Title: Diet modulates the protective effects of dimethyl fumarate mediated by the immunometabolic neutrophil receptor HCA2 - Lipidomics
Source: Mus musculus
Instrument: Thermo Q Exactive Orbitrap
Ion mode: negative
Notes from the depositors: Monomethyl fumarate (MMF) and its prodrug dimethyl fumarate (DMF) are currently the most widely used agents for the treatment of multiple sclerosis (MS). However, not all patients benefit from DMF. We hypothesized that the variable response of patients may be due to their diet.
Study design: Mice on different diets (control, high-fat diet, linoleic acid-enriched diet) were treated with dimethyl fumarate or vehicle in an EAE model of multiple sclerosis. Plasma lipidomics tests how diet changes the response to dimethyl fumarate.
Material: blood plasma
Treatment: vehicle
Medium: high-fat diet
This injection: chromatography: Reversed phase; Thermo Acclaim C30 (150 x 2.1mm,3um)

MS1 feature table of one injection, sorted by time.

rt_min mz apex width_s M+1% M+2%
9.90 987.605 6.8e5 15 60 -
9.90 964.552 3.7e5 33 56 -
9.90 1635.211 2.6e5 12 - -
9.90 1725.115 2.1e5 16 65 -
9.90 1112.526 1.5e5 12 - -
9.90 405.189 1.2e5 16 - -
9.90 1083.561 1.0e5 15 - -
9.95 976.552 5.0e5 15 56 -
9.95 997.525 4.8e5 12 50 -
9.95 1055.592 2.9e5 12 65 -
9.95 1032.539 2.0e5 29 - -
9.95 1044.539 2.0e5 12 62 -
9.95 894.548 1.7e5 22 - -
9.95 1123.580 1.5e5 12 - -
9.95 933.581 1.5e5 19 - -
9.95 1001.568 1.0e5 12 - -
10.00 900.500 7.4e5 13 53 -
10.00 708.547 4.3e5 13 - -
10.00 968.487 3.7e5 13 - -
10.00 938.535 1.9e5 26 - -
10.06 972.597 2.3e5 20 - -
10.12 726.546 6.9e5 17 45 -
10.12 1580.165 5.3e5 14 104 53
10.12 930.624 3.8e5 14 60 -
10.12 826.598 2.9e5 14 - -
10.12 1571.145 1.5e5 13 - -
10.12 1088.527 1.4e5 14 - -
10.18 1606.179 5.9e5 14 107 62
10.18 952.551 4.9e5 21 - -
10.18 1626.173 4.9e5 25 92 -
10.18 1674.169 3.6e5 11 98 -
10.18 1596.158 3.2e5 18 102 74
10.18 1632.196 3.0e5 14 110 71
10.18 858.527 2.8e5 17 62 -
10.18 1679.175 2.6e5 22 - -
10.18 1020.538 2.5e5 17 - -
10.18 1743.162 2.1e5 17 74 -
10.18 1600.157 1.7e5 17 - -
10.24 1648.188 7.6e5 25 113 65
10.24 293.176 5.2e5 18 - -
